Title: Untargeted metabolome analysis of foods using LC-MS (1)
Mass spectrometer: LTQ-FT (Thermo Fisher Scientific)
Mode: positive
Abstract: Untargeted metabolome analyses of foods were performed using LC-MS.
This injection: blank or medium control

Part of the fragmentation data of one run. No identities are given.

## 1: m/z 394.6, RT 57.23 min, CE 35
ms2 <- data.frame(Mz = c(157.2, 173.0, 211.1, 273.3, 288.9, 291.3, 333.6, 349.1, 352.7, 359.2, 376.1, 377.8, 384.0),
  intensity = c(37, 36, 10, 28, 100, 16, 11, 7, 8, 19, 32, 13, 16))

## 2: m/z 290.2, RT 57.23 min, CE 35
ms2 <- data.frame(Mz = c(94.9, 159.2, 167.0, 179.1, 195.1, 220.1, 223.2, 227.1, 237.2, 240.9, 249.0, 254.4, 255.1, 272.6),
  intensity = c(16, 12, 6, 12, 11, 4, 15, 65, 11, 13, 13, 4, 4, 100))

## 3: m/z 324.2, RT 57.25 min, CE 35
ms2 <- data.frame(Mz = c(212.2, 268.1),
  intensity = c(3, 100))

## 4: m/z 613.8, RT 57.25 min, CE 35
ms2 <- data.frame(Mz = c(309.2, 333.1, 371.5, 422.1, 423.0, 432.9, 549.1, 577.9, 586.8, 596.3),
  intensity = c(25, 51, 43, 18, 43, 100, 93, 31, 30, 40))

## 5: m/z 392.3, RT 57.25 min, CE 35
ms2 <- data.frame(Mz = c(148.9, 150.0, 153.2, 167.0, 185.1, 230.9, 260.3, 279.0, 280.1, 286.6, 343.1, 357.1, 374.2, 375.2),
  intensity = c(100, 38, 16, 41, 15, 18, 39, 18, 46, 16, 48, 30, 36, 35))

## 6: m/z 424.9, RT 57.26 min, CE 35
ms2 <- data.frame(Mz = c(149.1, 175.0, 195.0, 223.2, 237.9, 247.4, 248.5, 292.2, 297.0, 343.1, 388.6, 406.8, 407.7, 411.0),
  intensity = c(5, 4, 5, 18, 4, 6, 10, 14, 6, 19, 19, 100, 5, 11))

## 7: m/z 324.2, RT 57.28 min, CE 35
ms2 <- data.frame(Mz = c(212.2, 268.2, 306.2),
  intensity = c(3, 100, 1))

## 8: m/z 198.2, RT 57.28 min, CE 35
ms2 <- data.frame(Mz = c(69.0, 81.0, 83.0, 93.0, 95.0, 97.0, 107.0, 111.0, 114.1, 121.0, 125.0, 154.1, 180.2, 181.2),
  intensity = c(45, 74, 100, 49, 61, 91, 40, 45, 52, 78, 74, 41, 68, 34))

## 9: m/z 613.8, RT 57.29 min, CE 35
ms2 <- data.frame(Mz = c(432.6, 532.7, 561.4, 571.7, 578.7, 598.5),
  intensity = c(18, 17, 24, 24, 94, 100))

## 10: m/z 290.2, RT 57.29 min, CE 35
ms2 <- data.frame(Mz = c(95.1, 118.8, 123.0, 148.0, 165.2, 172.0, 176.9, 222.2, 227.5, 248.2, 254.7, 263.4, 272.1, 272.9),
  intensity = c(10, 10, 14, 12, 23, 11, 11, 9, 16, 11, 13, 9, 77, 100))

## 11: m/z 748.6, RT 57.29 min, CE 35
ms2 <- data.frame(Mz = c(315.6, 362.1, 571.0, 692.5, 712.1, 730.0, 734.2),
  intensity = c(100, 12, 29, 88, 45, 27, 12))

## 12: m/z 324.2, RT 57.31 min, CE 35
ms2 <- data.frame(Mz = c(212.1, 268.1),
  intensity = c(5, 100))

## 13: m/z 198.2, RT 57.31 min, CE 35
ms2 <- data.frame(Mz = c(69.0, 70.9, 79.0, 81.0, 83.0, 95.0, 96.9, 100.0, 107.1, 110.9, 114.0, 121.0, 128.0, 180.1),
  intensity = c(64, 45, 50, 67, 90, 55, 81, 47, 46, 47, 54, 100, 93, 75))

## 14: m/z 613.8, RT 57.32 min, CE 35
ms2 <- data.frame(Mz = c(365.1, 447.5, 596.3),
  intensity = c(91, 94, 100))

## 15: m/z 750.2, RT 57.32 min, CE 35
ms2 <- data.frame(Mz = c(443.5, 623.6, 636.1, 703.5),
  intensity = c(60, 24, 55, 100))

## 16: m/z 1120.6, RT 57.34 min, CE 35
ms2 <- data.frame(Mz = c(409.0, 624.3, 727.9, 1064.3),
  intensity = c(14, 24, 32, 100))

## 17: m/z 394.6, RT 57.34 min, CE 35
ms2 <- data.frame(Mz = c(129.3, 147.0, 159.0, 167.6, 195.1, 214.9, 289.1, 298.2, 304.1, 309.3, 349.1, 359.2, 373.6, 376.9),
  intensity = c(21, 13, 18, 19, 13, 23, 32, 13, 20, 26, 40, 21, 17, 100))

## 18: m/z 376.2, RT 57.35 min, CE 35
ms2 <- data.frame(Mz = c(122.9, 152.9, 182.0, 216.8, 249.4, 282.2, 305.9, 313.1, 323.0, 327.3, 335.1, 340.9, 358.3, 359.4),
  intensity = c(31, 36, 39, 22, 45, 25, 17, 66, 96, 42, 18, 100, 45, 77))

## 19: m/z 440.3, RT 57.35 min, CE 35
ms2 <- data.frame(Mz = c(216.8, 223.3, 226.2, 323.1, 325.2, 351.6, 372.2, 377.0, 381.3, 393.4, 399.1, 405.4, 421.9, 423.0),
  intensity = c(16, 24, 16, 32, 22, 20, 13, 18, 76, 18, 35, 22, 100, 23))

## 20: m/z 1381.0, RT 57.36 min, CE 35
ms2 <- data.frame(Mz = c(1380.7),
  intensity = c(100))

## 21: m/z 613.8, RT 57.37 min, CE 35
ms2 <- data.frame(Mz = c(414.2, 447.4, 541.6, 549.4, 568.6, 575.9, 614.1),
  intensity = c(10, 6, 25, 21, 100, 20, 9))

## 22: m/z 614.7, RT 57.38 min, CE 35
ms2 <- data.frame(Mz = c(224.2, 283.0, 381.5, 420.0, 475.5, 551.8, 596.0, 597.3),
  intensity = c(25, 36, 11, 34, 27, 42, 47, 100))

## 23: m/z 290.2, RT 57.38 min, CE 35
ms2 <- data.frame(Mz = c(165.1, 241.2, 254.2, 273.1),
  intensity = c(8, 34, 22, 100))

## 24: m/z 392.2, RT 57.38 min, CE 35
ms2 <- data.frame(Mz = c(135.1, 149.0, 165.1, 166.9, 237.9, 261.0, 278.8, 280.0, 298.8, 306.5, 325.3, 356.3, 357.0, 373.9),
  intensity = c(16, 100, 20, 25, 18, 62, 36, 53, 16, 19, 28, 11, 27, 49))

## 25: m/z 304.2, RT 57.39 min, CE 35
ms2 <- data.frame(Mz = c(99.1, 134.8, 137.0, 149.3, 169.2, 182.8, 218.1, 251.5, 254.9, 263.2, 269.0, 273.0, 286.4, 287.1),
  intensity = c(12, 16, 16, 8, 23, 29, 15, 15, 34, 7, 18, 100, 74, 92))

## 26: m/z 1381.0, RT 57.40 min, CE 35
ms2 <- data.frame(Mz = c(469.0, 747.5, 895.9, 1121.9, 1165.2),
  intensity = c(15, 35, 22, 100, 44))

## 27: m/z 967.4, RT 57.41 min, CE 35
ms2 <- data.frame(Mz = c(913.3, 944.9),
  intensity = c(40, 100))

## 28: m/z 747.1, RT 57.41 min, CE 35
ms2 <- data.frame(Mz = c(321.6, 633.1),
  intensity = c(51, 100))

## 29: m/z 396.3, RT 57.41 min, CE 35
ms2 <- data.frame(Mz = c(205.1, 246.9, 255.0, 276.3, 327.3, 347.8, 355.5, 378.4, 382.7),
  intensity = c(28, 100, 75, 17, 31, 9, 20, 69, 9))

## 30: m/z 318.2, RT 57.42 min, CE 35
ms2 <- data.frame(Mz = c(135.2, 153.1, 156.9, 167.2, 169.2, 181.2, 185.0, 211.1, 241.0, 242.3, 283.3, 295.0, 300.1, 301.0),
  intensity = c(27, 12, 15, 10, 14, 9, 11, 9, 11, 70, 20, 21, 19, 100))

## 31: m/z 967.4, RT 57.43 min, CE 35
ms2 <- data.frame(Mz = c(927.6, 947.5),
  intensity = c(100, 48))

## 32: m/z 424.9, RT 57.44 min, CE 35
ms2 <- data.frame(Mz = c(197.3, 235.1, 282.1, 283.1, 303.3, 335.6, 362.9, 366.3, 378.4, 381.5, 383.5, 389.2, 407.0, 407.8),
  intensity = c(21, 16, 17, 19, 52, 16, 30, 34, 91, 42, 18, 31, 99, 100))

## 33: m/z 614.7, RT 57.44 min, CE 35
ms2 <- data.frame(Mz = c(353.3, 368.6, 406.1, 543.5, 569.6, 573.3, 596.0, 599.9),
  intensity = c(71, 65, 80, 90, 80, 80, 100, 100))

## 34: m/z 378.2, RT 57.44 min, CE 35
ms2 <- data.frame(Mz = c(135.0, 155.1, 165.0, 167.2, 196.1, 289.4, 311.2, 316.9, 325.4, 328.8, 342.9, 347.1, 351.0, 360.8),
  intensity = c(11, 15, 15, 21, 16, 12, 14, 14, 33, 23, 16, 23, 30, 100))

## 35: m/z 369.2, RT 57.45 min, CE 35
ms2 <- data.frame(Mz = c(162.7, 174.6, 188.4, 235.5, 245.3, 263.2, 275.2, 285.6, 323.1, 327.1, 328.2, 333.4, 351.2, 352.3),
  intensity = c(4, 4, 29, 11, 14, 5, 15, 10, 26, 50, 9, 40, 100, 9))

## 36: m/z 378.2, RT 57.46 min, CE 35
ms2 <- data.frame(Mz = c(133.2, 139.0, 144.9, 151.0, 153.2, 181.2, 216.6, 247.9, 288.9, 307.1, 342.7, 349.4, 360.4, 361.0),
  intensity = c(34, 20, 18, 31, 14, 26, 14, 25, 50, 41, 64, 16, 100, 92))

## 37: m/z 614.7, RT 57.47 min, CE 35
ms2 <- data.frame(Mz = c(341.0, 403.5, 413.1, 534.3, 535.2, 561.4, 573.7),
  intensity = c(19, 100, 50, 37, 33, 19, 52))

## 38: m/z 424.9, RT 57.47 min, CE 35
ms2 <- data.frame(Mz = c(219.0, 249.3, 309.4, 321.4, 365.1, 371.2, 380.2, 406.0, 407.4),
  intensity = c(27, 27, 66, 22, 47, 100, 74, 20, 37))

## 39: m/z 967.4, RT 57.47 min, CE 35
ms2 <- data.frame(Mz = c(540.5, 875.5, 945.9),
  intensity = c(6, 47, 100))

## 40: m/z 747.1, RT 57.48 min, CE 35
ms2 <- data.frame(Mz = c(641.7, 688.7, 719.4, 726.6, 729.1),
  intensity = c(36, 26, 100, 44, 76))

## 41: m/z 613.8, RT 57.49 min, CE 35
ms2 <- data.frame(Mz = c(262.8, 405.0, 455.6, 535.5, 589.8, 595.4),
  intensity = c(41, 27, 100, 51, 76, 49))

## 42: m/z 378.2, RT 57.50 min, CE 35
ms2 <- data.frame(Mz = c(123.0, 145.0, 198.7, 207.1, 216.9, 230.9, 249.2, 259.4, 288.7, 304.4, 319.0, 343.2, 347.2, 361.1),
  intensity = c(14, 13, 15, 16, 31, 15, 15, 17, 25, 20, 20, 17, 16, 100))

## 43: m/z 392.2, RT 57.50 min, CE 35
ms2 <- data.frame(Mz = c(148.9, 150.0, 165.0, 166.9, 260.7, 279.1, 280.1, 320.3, 325.2, 343.3, 357.1, 360.6, 374.2, 375.3),
  intensity = c(100, 41, 40, 41, 23, 39, 47, 30, 16, 47, 28, 18, 35, 16))

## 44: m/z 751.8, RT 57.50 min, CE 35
ms2 <- data.frame(Mz = c(492.9, 733.4),
  intensity = c(46, 100))

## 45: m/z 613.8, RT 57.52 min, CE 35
ms2 <- data.frame(Mz = c(314.3, 365.2, 569.0, 595.1, 603.4),
  intensity = c(47, 39, 47, 81, 100))

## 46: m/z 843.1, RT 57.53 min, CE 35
ms2 <- data.frame(Mz = c(617.4),
  intensity = c(100))

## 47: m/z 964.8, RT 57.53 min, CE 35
ms2 <- data.frame(Mz = c(441.5, 660.0, 946.3),
  intensity = c(16, 100, 19))

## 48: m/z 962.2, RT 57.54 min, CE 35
ms2 <- data.frame(Mz = c(320.8, 758.2),
  intensity = c(90, 100))

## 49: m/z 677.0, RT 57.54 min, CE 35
ms2 <- data.frame(Mz = c(321.2, 658.8),
  intensity = c(40, 100))

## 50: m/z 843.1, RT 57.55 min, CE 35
ms2 <- data.frame(Mz = c(429.8, 708.6, 799.7, 824.7),
  intensity = c(87, 18, 24, 100))

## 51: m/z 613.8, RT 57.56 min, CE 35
ms2 <- data.frame(Mz = c(457.8, 467.3, 473.2, 556.5, 584.8),
  intensity = c(92, 68, 100, 22, 67))

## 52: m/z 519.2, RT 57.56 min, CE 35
ms2 <- data.frame(Mz = c(219.2, 329.3, 501.0),
  intensity = c(39, 20, 100))

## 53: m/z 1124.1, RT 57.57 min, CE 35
ms2 <- data.frame(Mz = c(544.8, 679.2, 734.5, 1058.4),
  intensity = c(14, 100, 31, 40))

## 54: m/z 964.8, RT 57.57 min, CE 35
ms2 <- data.frame(Mz = c(772.9, 910.8),
  intensity = c(100, 22))

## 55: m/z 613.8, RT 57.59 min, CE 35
ms2 <- data.frame(Mz = c(363.1, 404.3, 409.4, 418.9, 462.9, 525.8, 552.9, 555.4, 567.9, 578.9, 594.9, 595.9, 596.8),
  intensity = c(16, 42, 30, 50, 45, 100, 18, 100, 34, 42, 32, 48, 32))

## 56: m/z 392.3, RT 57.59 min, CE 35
ms2 <- data.frame(Mz = c(149.0, 150.2, 167.1, 179.2, 197.0, 207.1, 225.0, 279.2, 280.0, 301.1, 333.4, 360.5, 373.5, 374.6),
  intensity = c(100, 42, 36, 23, 34, 19, 19, 65, 37, 24, 23, 17, 24, 47))

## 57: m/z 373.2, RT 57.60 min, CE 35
ms2 <- data.frame(Mz = c(211.0, 213.3, 263.1, 277.3, 281.2, 301.3, 319.2, 337.2, 355.2, 356.2),
  intensity = c(9, 30, 8, 18, 29, 19, 10, 27, 100, 33))

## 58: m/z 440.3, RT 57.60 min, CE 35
ms2 <- data.frame(Mz = c(131.0, 185.2, 255.1, 270.0, 303.3, 387.6, 399.1, 409.2, 418.9, 422.1, 422.9, 423.6, 437.9),
  intensity = c(18, 12, 11, 12, 12, 3, 27, 6, 26, 100, 51, 9, 12))

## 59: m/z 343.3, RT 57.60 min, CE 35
ms2 <- data.frame(Mz = c(164.9, 197.1, 199.1, 233.3, 239.5, 242.9, 247.6, 268.9, 283.2, 325.3, 326.2),
  intensity = c(4, 2, 2, 2, 2, 3, 2, 6, 1, 100, 4))

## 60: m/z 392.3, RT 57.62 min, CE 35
ms2 <- data.frame(Mz = c(149.0, 149.9, 167.0, 261.8, 279.2, 280.2, 316.7, 319.9, 342.6, 343.2, 343.8, 356.6, 374.4, 375.3),
  intensity = c(100, 16, 16, 35, 47, 15, 16, 18, 22, 40, 17, 64, 76, 23))

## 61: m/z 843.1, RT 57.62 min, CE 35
ms2 <- data.frame(Mz = c(318.3, 545.9, 765.5),
  intensity = c(30, 100, 22))

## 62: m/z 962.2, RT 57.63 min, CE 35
ms2 <- data.frame(Mz = c(609.9, 954.9),
  intensity = c(37, 100))

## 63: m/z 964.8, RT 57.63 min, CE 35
ms2 <- data.frame(Mz = c(419.6, 569.0, 945.2),
  intensity = c(100, 37, 28))

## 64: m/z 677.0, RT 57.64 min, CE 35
ms2 <- data.frame(Mz = c(309.4, 322.2, 560.9, 630.9, 633.6, 658.6, 659.3, 676.9),
  intensity = c(46, 15, 53, 100, 44, 30, 30, 39))

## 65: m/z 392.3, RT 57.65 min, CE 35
ms2 <- data.frame(Mz = c(135.0, 141.0, 149.0, 149.9, 198.9, 217.2, 260.9, 278.8, 280.1, 328.3, 329.2, 332.3, 357.1, 375.1),
  intensity = c(18, 21, 100, 21, 30, 19, 51, 43, 96, 19, 46, 26, 24, 48))

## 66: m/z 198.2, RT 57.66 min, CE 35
ms2 <- data.frame(Mz = c(80.9, 83.0, 96.1, 97.0, 98.1, 100.0, 106.9, 110.8, 121.0, 124.0, 139.2, 141.9, 157.3, 181.2),
  intensity = c(19, 100, 16, 50, 9, 30, 7, 9, 29, 25, 5, 12, 20, 13))

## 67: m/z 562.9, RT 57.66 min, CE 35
ms2 <- data.frame(Mz = c(431.7, 460.2, 470.6, 487.0, 498.1, 527.0, 542.1, 544.4, 547.7),
  intensity = c(45, 37, 37, 91, 100, 24, 48, 72, 20))

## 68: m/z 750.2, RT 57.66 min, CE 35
ms2 <- data.frame(Mz = c(627.3, 692.4, 731.9, 741.7),
  intensity = c(100, 61, 23, 56))

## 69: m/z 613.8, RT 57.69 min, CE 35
ms2 <- data.frame(Mz = c(335.2, 537.5, 554.1, 577.4, 586.2, 595.4, 613.6),
  intensity = c(86, 48, 52, 100, 45, 96, 24))

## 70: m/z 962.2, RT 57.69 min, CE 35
ms2 <- data.frame(Mz = c(341.5, 587.4, 962.6),
  intensity = c(31, 54, 100))

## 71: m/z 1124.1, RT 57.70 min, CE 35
ms2 <- data.frame(Mz = c(545.1),
  intensity = c(100))

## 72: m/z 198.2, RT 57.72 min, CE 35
ms2 <- data.frame(Mz = c(68.8, 70.9, 81.0, 83.0, 95.0, 97.0, 107.1, 116.1, 121.1, 135.1, 138.0, 170.7, 177.8, 180.1),
  intensity = c(24, 45, 32, 33, 40, 100, 34, 29, 42, 35, 20, 17, 45, 23))

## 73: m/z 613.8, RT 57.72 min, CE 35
ms2 <- data.frame(Mz = c(363.2, 364.1, 494.9, 514.9, 539.8, 541.9, 543.9, 554.6, 572.7, 585.0, 595.3),
  intensity = c(21, 100, 10, 58, 44, 19, 23, 16, 26, 22, 16))

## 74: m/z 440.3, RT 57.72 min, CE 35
ms2 <- data.frame(Mz = c(157.3, 177.3, 289.0, 310.3, 421.9, 422.9),
  intensity = c(80, 35, 48, 45, 93, 100))

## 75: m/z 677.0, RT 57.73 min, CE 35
ms2 <- data.frame(Mz = c(214.8, 417.5, 489.1, 548.9, 645.1, 658.5, 659.4),
  intensity = c(32, 89, 49, 100, 53, 71, 71))

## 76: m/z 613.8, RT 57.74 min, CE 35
ms2 <- data.frame(Mz = c(369.3, 372.5, 534.1, 555.2, 567.4, 568.2, 577.2),
  intensity = c(23, 33, 56, 100, 74, 77, 41))

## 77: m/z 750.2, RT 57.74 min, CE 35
ms2 <- data.frame(Mz = c(395.1, 677.7, 706.1, 710.0, 731.5),
  intensity = c(25, 100, 34, 42, 84))

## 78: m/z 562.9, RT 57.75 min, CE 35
ms2 <- data.frame(Mz = c(195.1, 289.3, 482.7, 527.2, 544.2, 544.9),
  intensity = c(63, 18, 67, 79, 45, 100))

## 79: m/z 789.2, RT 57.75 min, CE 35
ms2 <- data.frame(Mz = c(403.2, 561.5, 727.1, 728.1, 732.7, 770.2, 771.6, 773.9),
  intensity = c(42, 81, 92, 59, 100, 47, 70, 47))

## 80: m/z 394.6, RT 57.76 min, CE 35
ms2 <- data.frame(Mz = c(123.0, 225.1, 239.0, 241.2, 243.3, 267.2, 271.1, 282.2, 304.2, 351.7, 358.4, 374.3, 376.6, 377.4),
  intensity = c(22, 24, 19, 26, 25, 34, 30, 31, 35, 31, 54, 28, 58, 100))

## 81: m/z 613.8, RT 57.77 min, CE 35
ms2 <- data.frame(Mz = c(269.4, 281.3, 536.7),
  intensity = c(46, 100, 86))

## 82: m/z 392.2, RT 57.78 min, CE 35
ms2 <- data.frame(Mz = c(135.1, 149.0, 166.7, 205.1, 219.1, 260.8, 267.5, 327.0, 341.8, 342.9, 343.5, 357.1, 368.2, 374.1),
  intensity = c(21, 68, 20, 49, 19, 66, 26, 27, 20, 22, 51, 100, 48, 28))

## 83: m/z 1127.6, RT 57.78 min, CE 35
ms2 <- data.frame(Mz = c(331.1, 499.6),
  intensity = c(100, 25))

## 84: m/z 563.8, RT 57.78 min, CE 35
ms2 <- data.frame(Mz = c(221.0, 255.1, 297.4, 401.0, 464.5, 467.0, 519.2, 525.8, 544.9),
  intensity = c(21, 54, 100, 13, 30, 37, 53, 37, 20))

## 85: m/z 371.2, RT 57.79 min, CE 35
ms2 <- data.frame(Mz = c(140.8, 152.8, 177.4, 185.1, 227.3, 265.3, 281.0, 286.9, 291.8, 309.4, 311.0, 322.3, 335.1, 353.2),
  intensity = c(10, 20, 8, 4, 6, 8, 7, 14, 7, 4, 40, 15, 31, 100))

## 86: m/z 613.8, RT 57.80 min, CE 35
ms2 <- data.frame(Mz = c(179.2, 367.2, 397.5, 567.2, 571.8, 595.5, 596.3),
  intensity = c(46, 27, 100, 11, 28, 63, 18))

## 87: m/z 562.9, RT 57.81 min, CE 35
ms2 <- data.frame(Mz = c(165.0, 235.0, 269.3, 285.1, 354.5, 503.3, 516.1, 517.2, 526.7, 527.4, 544.2, 545.4),
  intensity = c(6, 11, 7, 26, 26, 6, 25, 11, 100, 53, 41, 8))

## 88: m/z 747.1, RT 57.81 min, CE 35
ms2 <- data.frame(Mz = c(416.3, 687.7, 739.4, 746.7),
  intensity = c(97, 29, 100, 55))

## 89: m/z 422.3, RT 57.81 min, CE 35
ms2 <- data.frame(Mz = c(123.1, 193.0, 243.1, 271.4, 281.2, 311.2, 355.1, 359.1, 369.3, 373.1, 376.8, 379.4, 386.4, 405.0),
  intensity = c(27, 36, 80, 30, 100, 26, 99, 36, 43, 35, 34, 29, 56, 99))

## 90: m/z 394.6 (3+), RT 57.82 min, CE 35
ms2 <- data.frame(Mz = c(123.0, 153.0, 243.2, 275.1, 283.0, 307.2, 321.2, 333.6, 348.3, 376.7, 377.4, 379.6, 719.6, 980.1),
  intensity = c(11, 12, 22, 18, 13, 13, 22, 31, 13, 100, 87, 12, 11, 44))

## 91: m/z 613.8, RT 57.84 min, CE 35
ms2 <- data.frame(Mz = c(264.8, 365.4, 373.1, 408.9, 553.7, 556.8, 567.5, 570.1, 581.2, 591.2, 595.3, 596.1, 598.5, 605.7),
  intensity = c(40, 39, 39, 19, 29, 98, 63, 20, 26, 28, 89, 52, 19, 100))
